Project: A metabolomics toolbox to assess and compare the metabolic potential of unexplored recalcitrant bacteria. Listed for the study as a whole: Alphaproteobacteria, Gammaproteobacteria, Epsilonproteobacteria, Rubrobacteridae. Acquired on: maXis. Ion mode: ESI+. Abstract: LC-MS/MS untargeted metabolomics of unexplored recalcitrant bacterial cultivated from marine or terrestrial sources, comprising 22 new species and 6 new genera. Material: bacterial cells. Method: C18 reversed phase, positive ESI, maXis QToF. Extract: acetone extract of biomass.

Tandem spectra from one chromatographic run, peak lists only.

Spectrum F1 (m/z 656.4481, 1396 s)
{"peak_list": [[226.9529, 11], [309.2803, 9], [654.4310, 16], [654.9328, 12], [656.4475, 999]]}

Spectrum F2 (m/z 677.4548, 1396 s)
{"peak_list": [[226.9518, 30], [309.2794, 24], [675.4332, 20], [675.4903, 29], [677.4534, 999]]}

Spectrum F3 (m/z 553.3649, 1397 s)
{"peak_list": [[90.9769, 27], [226.9525, 44], [551.3580, 34], [553.3637, 999]]}

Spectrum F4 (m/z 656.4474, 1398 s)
{"peak_list": [[226.9523, 12], [654.4331, 13], [656.4472, 999]]}

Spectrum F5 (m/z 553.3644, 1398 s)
{"peak_list": [[90.9771, 21], [216.9234, 19], [226.9523, 33], [551.3541, 32], [553.3647, 999]]}

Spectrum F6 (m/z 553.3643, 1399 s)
{"peak_list": [[226.9512, 24], [551.3552, 35], [553.3650, 999]]}

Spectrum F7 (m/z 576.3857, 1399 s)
{"peak_list": [[575.4127, 364], [576.3847, 999]]}

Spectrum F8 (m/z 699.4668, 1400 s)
{"peak_list": [[90.9770, 248], [158.9638, 53], [226.9523, 316], [294.9394, 50], [309.2800, 30], [362.9273, 156], [430.9141, 49], [697.5261, 46], [699.4663, 999]]}

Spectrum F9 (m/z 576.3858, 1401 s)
{"peak_list": [[575.4139, 185], [576.3856, 999]]}

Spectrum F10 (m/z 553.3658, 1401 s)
{"peak_list": [[226.9527, 27], [551.3557, 30], [553.3649, 999]]}

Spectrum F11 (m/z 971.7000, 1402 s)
{"peak_list": [[90.9769, 89], [158.9645, 31], [226.9522, 62], [294.9388, 12], [362.9281, 39], [430.9153, 64], [498.9021, 22], [566.8901, 13], [971.7021, 999]]}

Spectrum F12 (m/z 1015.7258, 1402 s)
{"peak_list": [[90.9767, 19], [158.9642, 19], [226.9522, 26], [430.9140, 18], [733.4724, 16], [1015.7274, 999]]}

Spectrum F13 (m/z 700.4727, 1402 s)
{"peak_list": [[90.9768, 102], [158.9648, 36], [226.9523, 202], [294.9396, 42], [307.2625, 12], [309.2790, 10], [362.9275, 107], [430.9143, 41], [698.4579, 12], [698.9583, 15], [700.4738, 999]]}

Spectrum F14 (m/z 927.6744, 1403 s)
{"peak_list": [[158.9653, 12], [226.9527, 33], [927.6754, 999]]}

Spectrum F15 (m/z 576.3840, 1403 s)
{"peak_list": [[541.3693, 31], [576.3847, 999]]}

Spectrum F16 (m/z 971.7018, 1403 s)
{"peak_list": [[90.9767, 54], [158.9645, 30], [226.9520, 49], [362.9269, 32], [430.9155, 50], [498.9021, 12], [566.8887, 10], [689.4430, 10], [771.5267, 8], [971.7012, 999]]}

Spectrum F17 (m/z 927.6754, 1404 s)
{"peak_list": [[90.9769, 10], [226.9518, 15], [430.9160, 8], [927.6757, 999]]}

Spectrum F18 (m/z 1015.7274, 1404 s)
{"peak_list": [[90.9771, 30], [158.9646, 13], [226.9516, 26], [733.4699, 16], [815.5515, 11], [1015.7269, 999]]}

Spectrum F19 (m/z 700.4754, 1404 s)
{"peak_list": [[90.9769, 124], [158.9643, 46], [226.9520, 181], [294.9406, 31], [307.2640, 15], [309.2805, 9], [362.9278, 93], [430.9156, 41], [563.3836, 15], [698.4590, 17], [698.9583, 14], [700.4741, 999]]}

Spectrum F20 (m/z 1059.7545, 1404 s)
{"peak_list": [[90.9767, 19], [226.9512, 46], [777.4961, 26], [859.5757, 27], [1059.7534, 999]]}

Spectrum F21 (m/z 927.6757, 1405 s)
{"peak_list": [[90.9771, 16], [226.9521, 21], [927.6751, 999]]}

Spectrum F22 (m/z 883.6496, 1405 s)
{"peak_list": [[90.9764, 16], [226.9515, 20], [883.6479, 999]]}

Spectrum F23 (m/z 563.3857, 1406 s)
{"peak_list": [[90.9770, 60], [158.9648, 16], [226.9520, 214], [294.9394, 15], [362.9273, 26], [561.3983, 45], [563.3847, 999]]}

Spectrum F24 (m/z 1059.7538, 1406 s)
{"peak_list": [[90.9771, 25], [158.9645, 21], [226.9524, 45], [777.4971, 22], [859.5762, 25], [1059.7539, 999]]}

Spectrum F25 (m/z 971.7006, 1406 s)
{"peak_list": [[90.9767, 143], [158.9641, 63], [226.9519, 88], [362.9272, 85], [430.9153, 101], [498.9025, 33], [566.8868, 20], [971.7004, 999]]}

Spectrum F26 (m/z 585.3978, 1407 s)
{"peak_list": [[226.9518, 16], [227.2006, 7], [242.9255, 8], [585.3981, 999]]}

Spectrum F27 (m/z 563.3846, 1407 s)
{"peak_list": [[90.9768, 62], [158.9642, 18], [226.9521, 199], [294.9411, 14], [362.9269, 39], [561.3986, 51], [563.3848, 999]]}

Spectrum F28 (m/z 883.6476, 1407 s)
{"peak_list": [[90.9770, 22], [226.9514, 32], [883.6494, 999]]}

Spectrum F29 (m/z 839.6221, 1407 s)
{"peak_list": [[90.9769, 190], [158.9645, 52], [226.9525, 215], [294.9393, 28], [362.9281, 165], [430.9160, 127], [498.9006, 20], [839.6226, 999]]}

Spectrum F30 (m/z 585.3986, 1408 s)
{"peak_list": [[226.9522, 11], [227.2013, 6], [585.3979, 999]]}
